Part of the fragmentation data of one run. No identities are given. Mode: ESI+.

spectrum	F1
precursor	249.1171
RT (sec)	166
mass/charge | norm. int.
:-: | :-:
110.043 | 37
139.039 | 37
161.068 | 79
163.179 | 31
174.066 | 62
183.078 | 77
189.042 | 58
191.040 | 45
205.092 | 82
207.052 | 68
219.061 | 49
219.941 | 49
227.106 | 76
233.072 | 83
234.071 | 39
237.064 | 28
240.838 | 30
249.117 | 1000
$$$$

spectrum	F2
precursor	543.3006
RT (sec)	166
mass/charge | norm. int.
:-: | :-:
111.040 | 208
133.086 | 346
153.049 | 208
155.068 | 393
233.065 | 223
239.151 | 188
243.123 | 188
261.131 | 214
278.104 | 214
321.930 | 197
373.035 | 220
409.167 | 205
450.245 | 188
497.217 | 220
498.500 | 343
509.999 | 202
541.256 | 358
543.299 | 1000
$$$$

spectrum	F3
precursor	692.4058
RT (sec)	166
mass/charge | norm. int.
:-: | :-:
99.045 | 259
111.979 | 151
113.058 | 138
125.057 | 211
133.090 | 236
151.092 | 124
177.117 | 195
219.123 | 128
221.143 | 234
266.171 | 149
271.137 | 135
516.180 | 122
527.625 | 140
587.322 | 188
630.894 | 119
675.386 | 278
676.382 | 186
692.407 | 1000
$$$$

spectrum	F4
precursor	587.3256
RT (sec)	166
mass/charge | norm. int.
:-: | :-:
129.054 | 221
133.086 | 394
134.086 | 229
177.110 | 582
206.009 | 229
210.118 | 279
219.170 | 250
281.006 | 234
298.966 | 320
393.217 | 271
410.717 | 271
411.212 | 217
411.325 | 229
441.063 | 246
491.797 | 225
521.247 | 217
545.747 | 217
587.322 | 1000
$$$$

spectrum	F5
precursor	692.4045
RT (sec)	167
mass/charge | norm. int.
:-: | :-:
87.042 | 120
99.044 | 226
111.044 | 209
125.061 | 150
129.054 | 142
131.076 | 126
155.076 | 197
156.079 | 165
177.111 | 169
221.150 | 150
279.036 | 134
314.162 | 108
447.217 | 116
473.961 | 120
539.758 | 144
675.378 | 144
676.378 | 234
692.407 | 1000
$$$$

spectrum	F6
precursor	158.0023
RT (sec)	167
mass/charge | norm. int.
:-: | :-:
95.972 | 313
106.991 | 336
116.977 | 397
117.929 | 374
125.000 | 427
139.112 | 305
141.096 | 450
158.001 | 1000
$$$$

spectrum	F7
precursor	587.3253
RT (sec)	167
mass/charge | norm. int.
:-: | :-:
87.041 | 219
89.057 | 201
133.085 | 385
154.029 | 187
155.072 | 237
178.121 | 227
181.086 | 183
182.021 | 198
265.166 | 180
313.151 | 291
337.198 | 212
355.004 | 187
386.946 | 227
491.805 | 245
521.265 | 187
540.261 | 259
543.237 | 187
587.329 | 1000
$$$$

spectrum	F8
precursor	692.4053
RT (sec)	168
mass/charge | norm. int.
:-: | :-:
99.044 | 174
109.028 | 168
117.097 | 229
127.072 | 168
131.067 | 195
133.089 | 369
177.106 | 171
217.112 | 180
239.150 | 189
332.172 | 168
419.233 | 198
556.063 | 183
625.084 | 204
634.108 | 201
675.378 | 652
676.375 | 469
677.404 | 183
692.408 | 1000
$$$$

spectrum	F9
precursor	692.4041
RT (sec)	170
mass/charge | norm. int.
:-: | :-:
99.042 | 159
109.063 | 127
111.048 | 149
133.085 | 404
173.080 | 137
208.086 | 111
266.875 | 125
283.176 | 125
287.144 | 121
305.144 | 113
332.172 | 137
389.045 | 115
394.206 | 111
414.257 | 111
461.104 | 111
636.157 | 127
675.374 | 290
692.406 | 1000
$$$$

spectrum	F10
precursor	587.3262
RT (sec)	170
mass/charge | norm. int.
:-: | :-:
87.044 | 162
88.887 | 170
99.046 | 244
126.079 | 165
131.069 | 147
133.085 | 396
306.166 | 155
307.119 | 152
365.148 | 165
375.205 | 267
456.858 | 155
471.972 | 175
539.753 | 147
541.253 | 170
578.319 | 147
584.281 | 157
585.279 | 162
587.323 | 1000
$$$$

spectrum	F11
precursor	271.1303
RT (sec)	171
mass/charge | norm. int.
:-: | :-:
89.057 | 70
109.067 | 86
136.952 | 78
170.153 | 89
171.035 | 79
173.097 | 78
189.041 | 87
205.086 | 109
207.054 | 98
208.892 | 70
211.041 | 81
225.021 | 72
227.113 | 75
228.103 | 87
233.068 | 76
249.120 | 74
249.174 | 94
271.129 | 1000
$$$$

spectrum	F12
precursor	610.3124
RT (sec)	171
mass/charge | norm. int.
:-: | :-:
87.044 | 78
132.078 | 69
133.085 | 200
134.089 | 78
238.076 | 69
271.775 | 113
288.959 | 74
307.109 | 88
349.181 | 71
396.867 | 69
408.114 | 76
446.923 | 80
492.789 | 89
587.790 | 73
591.362 | 104
606.223 | 102
608.383 | 437
610.313 | 1000
$$$$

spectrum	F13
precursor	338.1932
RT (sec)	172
mass/charge | norm. int.
:-: | :-:
83.021 | 402
89.060 | 978
99.044 | 693
129.058 | 643
133.086 | 467
165.087 | 628
166.093 | 475
175.100 | 1000
188.103 | 613
206.117 | 438
241.133 | 504
257.249 | 555
261.139 | 445
271.805 | 679
295.190 | 431
305.123 | 467
321.320 | 460
329.188 | 518
$$$$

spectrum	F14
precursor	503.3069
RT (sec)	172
mass/charge | norm. int.
:-: | :-:
89.058 | 360
90.060 | 105
118.108 | 131
133.085 | 489
142.984 | 105
157.091 | 114
161.025 | 114
175.099 | 172
177.112 | 361
262.145 | 102
283.177 | 115
309.193 | 184
371.231 | 105
397.232 | 108
397.894 | 103
421.479 | 110
459.278 | 236
503.313 | 1000
$$$$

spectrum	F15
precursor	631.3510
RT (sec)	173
mass/charge | norm. int.
:-: | :-:
89.060 | 274
99.044 | 158
133.087 | 256
173.081 | 164
177.114 | 185
221.140 | 208
232.120 | 158
233.075 | 167
239.147 | 217
287.141 | 205
298.880 | 185
306.166 | 205
538.290 | 152
585.262 | 161
598.217 | 158
613.336 | 155
629.305 | 170
631.353 | 1000
$$$$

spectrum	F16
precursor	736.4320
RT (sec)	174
mass/charge | norm. int.
:-: | :-:
111.046 | 121
113.058 | 115
125.062 | 267
133.088 | 328
155.072 | 230
174.085 | 115
177.117 | 252
199.103 | 113
201.133 | 154
221.132 | 109
261.135 | 130
283.166 | 135
382.839 | 108
565.724 | 115
611.526 | 109
717.927 | 109
719.416 | 260
736.431 | 1000
$$$$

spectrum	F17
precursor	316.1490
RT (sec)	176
mass/charge | norm. int.
:-: | :-:
87.048 | 380
89.061 | 818
100.050 | 385
111.044 | 348
124.079 | 364
133.087 | 732
146.096 | 369
149.062 | 599
150.064 | 374
166.091 | 353
175.121 | 481
177.116 | 513
188.105 | 380
241.130 | 337
246.155 | 342
313.137 | 385
314.154 | 358
316.147 | 1000
$$$$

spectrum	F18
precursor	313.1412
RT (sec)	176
mass/charge | norm. int.
:-: | :-:
87.045 | 438
89.061 | 418
149.056 | 641
155.186 | 503
177.114 | 373
186.091 | 373
212.024 | 399
215.060 | 431
230.107 | 464
233.069 | 386
291.126 | 412
293.147 | 686
296.168 | 379
296.180 | 373
296.190 | 556
305.166 | 425
307.165 | 399
313.142 | 1000
$$$$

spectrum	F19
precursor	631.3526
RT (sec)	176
mass/charge | norm. int.
:-: | :-:
95.049 | 122
99.048 | 147
133.084 | 124
137.056 | 120
155.071 | 250
174.087 | 118
177.114 | 176
243.123 | 122
257.987 | 178
265.165 | 130
441.272 | 132
525.066 | 130
525.289 | 157
551.712 | 134
585.270 | 171
586.276 | 196
629.333 | 138
631.351 | 1000
$$$$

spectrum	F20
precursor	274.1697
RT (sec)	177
mass/charge | norm. int.
:-: | :-:
89.060 | 1000
90.065 | 651
98.985 | 477
102.068 | 624
107.046 | 266
111.072 | 550
146.096 | 633
164.107 | 633
170.185 | 376
214.920 | 413
232.935 | 321
235.018 | 385
251.079 | 339
256.307 | 395
257.240 | 578
258.105 | 248
267.109 | 569
$$$$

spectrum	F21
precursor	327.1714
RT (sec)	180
mass/charge | norm. int.
:-: | :-:
89.059 | 773
95.051 | 784
99.044 | 659
133.082 | 682
164.075 | 807
166.097 | 909
186.085 | 682
186.108 | 750
196.104 | 852
208.088 | 762
221.108 | 739
221.136 | 773
232.129 | 728
241.005 | 682
252.136 | 659
253.135 | 773
287.148 | 1000
316.188 | 773
$$$$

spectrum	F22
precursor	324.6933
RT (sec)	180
mass/charge | norm. int.
:-: | :-:
87.041 | 376
89.058 | 994
111.045 | 637
133.086 | 663
173.083 | 388
186.088 | 376
197.108 | 847
199.106 | 369
219.121 | 510
230.113 | 382
241.134 | 414
258.057 | 401
261.132 | 388
261.180 | 382
283.173 | 388
305.206 | 414
316.183 | 1000
316.682 | 433
$$$$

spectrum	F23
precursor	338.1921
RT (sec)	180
mass/charge | norm. int.
:-: | :-:
83.052 | 204
87.046 | 209
89.061 | 1000
100.054 | 206
111.043 | 389
118.063 | 212
133.085 | 601
144.077 | 218
151.103 | 227
163.095 | 224
166.089 | 204
177.110 | 318
185.108 | 201
198.136 | 242
215.060 | 209
221.143 | 262
241.133 | 212
336.658 | 212
$$$$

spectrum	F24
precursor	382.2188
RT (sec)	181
mass/charge | norm. int.
:-: | :-:
87.046 | 481
89.059 | 591
95.049 | 300
111.044 | 519
129.058 | 532
133.086 | 1000
142.875 | 342
144.073 | 342
155.073 | 300
177.112 | 536
186.088 | 321
195.120 | 295
250.148 | 278
263.147 | 304
307.663 | 325
357.161 | 300
371.702 | 544
372.706 | 295
$$$$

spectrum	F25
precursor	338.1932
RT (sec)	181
mass/charge | norm. int.
:-: | :-:
87.048 | 251
89.060 | 921
113.935 | 260
131.072 | 251
133.086 | 1000
144.089 | 345
173.082 | 313
177.118 | 326
188.100 | 235
196.090 | 235
197.116 | 229
210.112 | 235
219.122 | 473
241.138 | 389
254.138 | 226
285.168 | 304
316.184 | 241
329.189 | 270
$$$$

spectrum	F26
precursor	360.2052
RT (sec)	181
mass/charge | norm. int.
:-: | :-:
87.049 | 332
89.060 | 793
111.069 | 356
133.085 | 1000
163.073 | 678
166.087 | 524
173.082 | 327
177.113 | 731
197.108 | 337
197.136 | 337
210.119 | 356
231.121 | 351
239.148 | 558
241.133 | 308
263.144 | 332
301.141 | 360
321.277 | 337
349.682 | 755
$$$$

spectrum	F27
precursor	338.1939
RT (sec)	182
mass/charge | norm. int.
:-: | :-:
89.060 | 914
99.044 | 523
111.041 | 421
125.058 | 429
133.086 | 665
144.080 | 1000
153.086 | 438
155.098 | 597
163.097 | 562
166.089 | 528
173.079 | 768
175.097 | 626
177.111 | 464
219.122 | 729
243.120 | 476
261.134 | 416
262.145 | 434
283.182 | 760
$$$$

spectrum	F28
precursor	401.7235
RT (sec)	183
mass/charge | norm. int.
:-: | :-:
89.059 | 1000
133.084 | 958
177.113 | 599
197.112 | 516
199.097 | 443
218.110 | 443
230.109 | 385
241.131 | 573
283.175 | 490
314.881 | 427
347.162 | 458
359.155 | 453
362.198 | 385
376.155 | 411
384.225 | 427
393.209 | 745
393.714 | 734
394.205 | 656
$$$$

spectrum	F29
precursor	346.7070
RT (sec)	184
mass/charge | norm. int.
:-: | :-:
89.060 | 751
99.046 | 463
102.066 | 259
111.043 | 592
133.086 | 687
151.097 | 514
155.075 | 313
164.077 | 269
175.094 | 323
177.113 | 609
186.091 | 381
210.112 | 282
219.125 | 422
241.137 | 806
261.135 | 350
303.137 | 303
331.170 | 282
338.191 | 1000
$$$$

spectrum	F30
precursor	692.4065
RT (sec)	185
mass/charge | norm. int.
:-: | :-:
88.051 | 77
92.086 | 74
99.043 | 124
117.093 | 91
133.086 | 221
167.100 | 74
175.090 | 73
177.116 | 159
202.073 | 69
309.000 | 76
327.200 | 73
349.208 | 75
412.225 | 70
522.169 | 76
675.374 | 228
676.379 | 102
679.409 | 69
692.403 | 1000
$$$$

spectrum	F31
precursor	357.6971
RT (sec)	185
mass/charge | norm. int.
:-: | :-:
87.042 | 618
89.059 | 1000
133.085 | 909
137.064 | 419
146.103 | 344
175.093 | 591
177.112 | 548
188.106 | 441
197.108 | 850
214.748 | 387
219.130 | 349
228.127 | 360
230.125 | 355
263.150 | 419
338.196 | 371
338.693 | 398
349.182 | 629
351.716 | 393
$$$$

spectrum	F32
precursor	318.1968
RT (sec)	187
mass/charge | norm. int.
:-: | :-:
90.062 | 454
103.138 | 319
133.087 | 468
138.042 | 631
142.087 | 369
149.086 | 454
151.078 | 468
155.099 | 1000
177.106 | 213
199.128 | 426
221.144 | 411
232.993 | 270
258.166 | 206
258.246 | 326
275.260 | 227
279.126 | 262
299.183 | 376
301.212 | 326
$$$$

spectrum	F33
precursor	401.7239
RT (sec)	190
mass/charge | norm. int.
:-: | :-:
89.059 | 1000
99.043 | 483
111.045 | 255
121.029 | 144
122.069 | 139
133.086 | 674
210.115 | 179
219.121 | 236
230.114 | 208
241.133 | 169
257.058 | 181
263.148 | 211
303.149 | 196
305.165 | 159
375.205 | 182
393.208 | 806
393.711 | 382
394.207 | 172
$$$$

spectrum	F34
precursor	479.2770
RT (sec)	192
mass/charge | norm. int.
:-: | :-:
81.035 | 398
87.047 | 413
89.059 | 1000
91.076 | 373
129.059 | 388
133.086 | 920
151.098 | 368
155.070 | 443
175.095 | 458
177.113 | 403
195.121 | 662
250.147 | 696
283.174 | 577
316.187 | 687
371.227 | 363
428.233 | 771
428.725 | 766
456.208 | 557
$$$$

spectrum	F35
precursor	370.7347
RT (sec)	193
mass/charge | norm. int.
:-: | :-:
80.055 | 324
89.059 | 511
133.086 | 637
144.079 | 244
146.102 | 305
155.096 | 496
177.113 | 1000
184.092 | 294
188.103 | 462
199.127 | 336
210.121 | 221
221.139 | 401
232.132 | 210
243.149 | 221
277.150 | 221
286.791 | 221
340.209 | 229
362.224 | 271
$$$$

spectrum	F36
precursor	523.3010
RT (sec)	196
mass/charge | norm. int.
:-: | :-:
89.059 | 512
91.048 | 155
133.087 | 1000
151.095 | 190
155.072 | 154
177.113 | 317
195.121 | 212
239.147 | 179
243.124 | 167
261.131 | 216
313.169 | 150
327.204 | 167
331.177 | 164
338.188 | 149
437.237 | 150
501.293 | 221
512.271 | 369
512.774 | 150
$$$$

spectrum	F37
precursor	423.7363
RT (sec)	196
mass/charge | norm. int.
:-: | :-:
89.060 | 1000
99.040 | 335
113.058 | 254
133.083 | 561
168.107 | 257
175.100 | 254
177.113 | 517
210.121 | 270
233.069 | 398
241.139 | 345
263.155 | 361
287.144 | 263
296.154 | 329
318.175 | 285
393.205 | 263
415.222 | 470
415.255 | 354
415.723 | 335
$$$$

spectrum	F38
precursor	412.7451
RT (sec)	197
mass/charge | norm. int.
:-: | :-:
83.052 | 553
88.053 | 626
89.058 | 1000
98.955 | 545
99.046 | 504
111.049 | 708
122.060 | 521
131.071 | 569
133.090 | 553
156.081 | 521
177.114 | 951
215.089 | 512
221.135 | 821
231.064 | 683
312.129 | 593
379.002 | 521
389.182 | 553
411.191 | 521
$$$$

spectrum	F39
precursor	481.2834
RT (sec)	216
mass/charge | norm. int.
:-: | :-:
87.046 | 100
89.060 | 790
111.043 | 105
113.060 | 100
131.068 | 160
133.086 | 1000
155.102 | 121
177.112 | 634
195.121 | 109
200.102 | 128
219.125 | 122
221.139 | 128
327.199 | 123
371.228 | 235
375.197 | 139
415.257 | 153
470.272 | 102
478.231 | 137
$$$$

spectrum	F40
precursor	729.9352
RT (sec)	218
mass/charge | norm. int.
:-: | :-:
89.060 | 818
90.062 | 510
117.059 | 497
127.038 | 441
134.089 | 503
163.064 | 524
170.035 | 503
342.236 | 482
464.242 | 461
522.796 | 510
670.201 | 461
714.692 | 594
719.056 | 482
721.441 | 644
721.922 | 1000
726.342 | 461
726.721 | 461
727.005 | 469
$$$$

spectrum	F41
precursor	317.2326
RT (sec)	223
mass/charge | norm. int.
:-: | :-:
147.116 | 301
149.058 | 313
149.949 | 84
158.991 | 265
170.998 | 223
185.971 | 331
199.091 | 151
211.116 | 343
216.172 | 1000
238.149 | 235
257.243 | 313
289.051 | 271
294.153 | 163
295.067 | 175
303.233 | 331
317.237 | 241
$$$$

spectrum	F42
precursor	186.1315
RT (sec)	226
mass/charge | norm. int.
:-: | :-:
84.961 | 145
99.068 | 227
102.968 | 184
107.048 | 167
114.954 | 160
127.091 | 163
139.995 | 277
144.003 | 259
145.103 | 195
151.107 | 220
159.013 | 160
163.117 | 1000
163.166 | 124
163.904 | 124
167.154 | 149
180.015 | 167
181.128 | 177
186.132 | 465
$$$$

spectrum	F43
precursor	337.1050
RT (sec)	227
mass/charge | norm. int.
:-: | :-:
101.063 | 162
154.098 | 115
171.159 | 20
185.100 | 165
215.976 | 128
217.073 | 138
249.070 | 145
267.337 | 71
272.881 | 135
281.016 | 189
298.097 | 199
299.159 | 128
311.195 | 111
337.105 | 1000
$$$$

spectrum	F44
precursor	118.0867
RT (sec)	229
mass/charge | norm. int.
:-: | :-:
90.841 | 302
107.516 | 177
114.001 | 45
118.088 | 1000
$$$$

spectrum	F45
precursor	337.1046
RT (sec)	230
mass/charge | norm. int.
:-: | :-:
250.044 | 258
293.179 | 237
318.185 | 146
332.223 | 146
337.107 | 1000
$$$$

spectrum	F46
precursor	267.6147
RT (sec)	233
mass/charge | norm. int.
:-: | :-:
97.027 | 463
98.977 | 446
147.126 | 471
155.032 | 512
159.001 | 438
171.014 | 562
180.915 | 413
183.000 | 579
191.037 | 579
194.998 | 463
198.234 | 421
200.052 | 570
210.046 | 479
225.964 | 430
247.103 | 446
248.105 | 521
256.104 | 1000
265.124 | 703
$$$$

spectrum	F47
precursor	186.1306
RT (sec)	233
mass/charge | norm. int.
:-: | :-:
89.040 | 252
119.978 | 267
121.955 | 291
125.986 | 209
127.093 | 243
128.092 | 248
135.083 | 329
139.037 | 205
143.958 | 276
145.105 | 281
147.988 | 214
161.972 | 219
163.113 | 1000
164.113 | 190
169.126 | 233
181.124 | 562
182.134 | 319
186.132 | 838
$$$$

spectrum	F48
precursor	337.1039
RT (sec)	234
mass/charge | norm. int.
:-: | :-:
131.001 | 271
160.015 | 198
171.136 | 290
175.017 | 208
198.971 | 232
210.147 | 213
234.926 | 227
241.042 | 314
246.074 | 290
256.110 | 333
261.016 | 300
270.705 | 261
295.296 | 217
307.078 | 246
307.105 | 280
321.334 | 174
331.220 | 188
337.107 | 1000
$$$$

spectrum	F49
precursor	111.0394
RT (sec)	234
mass/charge | norm. int.
:-: | :-:
87.003 | 929
88.021 | 971
96.007 | 1000
97.025 | 857
97.934 | 443
99.012 | 914
99.070 | 571
106.943 | 400
$$$$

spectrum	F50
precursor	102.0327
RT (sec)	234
mass/charge | norm. int.
:-: | :-:
79.016 | 1000
87.888 | 549
88.022 | 481
88.118 | 195
97.031 | 511
$$$$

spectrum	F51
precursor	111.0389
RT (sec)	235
mass/charge | norm. int.
:-: | :-:
87.006 | 1000
88.020 | 901
97.031 | 986
$$$$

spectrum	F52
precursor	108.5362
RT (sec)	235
mass/charge | norm. int.
:-: | :-:
81.941 | 698
85.887 | 746
87.002 | 1000
97.091 | 476
98.016 | 968
$$$$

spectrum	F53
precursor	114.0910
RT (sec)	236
mass/charge | norm. int.
:-: | :-:
86.998 | 397
114.092 | 1000
$$$$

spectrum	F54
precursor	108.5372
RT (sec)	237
mass/charge | norm. int.
:-: | :-:
87.005 | 409
89.504 | 260
96.653 | 392
97.512 | 652
98.511 | 1000
98.598 | 50
99.514 | 426
$$$$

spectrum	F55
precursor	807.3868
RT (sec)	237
mass/charge | norm. int.
:-: | :-:
85.025 | 315
109.030 | 219
127.041 | 237
145.051 | 674
161.116 | 186
163.062 | 1000
164.061 | 333
263.108 | 197
272.067 | 194
276.023 | 201
321.228 | 323
325.111 | 821
326.106 | 186
483.364 | 190
505.196 | 186
511.188 | 186
512.191 | 237
729.365 | 208
$$$$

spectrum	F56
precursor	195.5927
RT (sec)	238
mass/charge | norm. int.
:-: | :-:
98.975 | 284
136.078 | 391
137.077 | 373
151.978 | 408
153.103 | 438
154.078 | 456
155.977 | 213
158.999 | 367
170.993 | 296
175.080 | 432
177.008 | 639
180.971 | 355
184.014 | 379
184.065 | 367
184.086 | 249
185.088 | 444
192.979 | 296
193.092 | 1000
$$$$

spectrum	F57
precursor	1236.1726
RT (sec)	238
mass/charge | norm. int.
:-: | :-:
312.164 | 211
312.216 | 276
315.177 | 1000
316.178 | 348
331.140 | 287
434.105 | 204
481.072 | 265
523.132 | 240
623.326 | 208
637.321 | 265
649.306 | 222
650.293 | 369
652.817 | 226
653.375 | 287
691.313 | 211
800.887 | 254
802.390 | 240
943.989 | 394
$$$$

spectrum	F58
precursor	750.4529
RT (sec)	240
mass/charge | norm. int.
:-: | :-:
145.050 | 55
163.059 | 132
170.995 | 80
200.046 | 57
226.094 | 142
231.020 | 71
243.017 | 62
247.100 | 105
256.109 | 122
294.196 | 75
312.171 | 559
312.671 | 244
427.178 | 57
458.267 | 1000
458.762 | 623
459.267 | 130
459.768 | 131
478.778 | 60
$$$$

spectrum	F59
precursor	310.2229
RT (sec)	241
mass/charge | norm. int.
:-: | :-:
85.027 | 471
103.035 | 471
104.068 | 487
113.094 | 571
119.020 | 546
145.053 | 1000
146.057 | 513
148.174 | 445
155.028 | 471
163.059 | 958
166.951 | 664
183.111 | 445
191.045 | 689
238.106 | 639
256.113 | 597
283.026 | 597
303.164 | 933
308.211 | 487
$$$$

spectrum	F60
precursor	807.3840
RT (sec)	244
mass/charge | norm. int.
:-: | :-:
85.027 | 249
91.036 | 253
127.047 | 249
145.048 | 421
147.056 | 271
163.057 | 683
187.057 | 281
289.084 | 253
321.232 | 362
325.115 | 1000
326.115 | 249
392.818 | 303
447.255 | 412
450.692 | 276
477.182 | 253
483.271 | 285
487.170 | 294
720.934 | 407
$$$$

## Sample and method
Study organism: Homo sapiens
Acquired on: maXis
Method: UPLC-Q-TOF maXis positive mode
Material: personal beauty product
Project: Personal Beauty products used during T0 and T7-T9
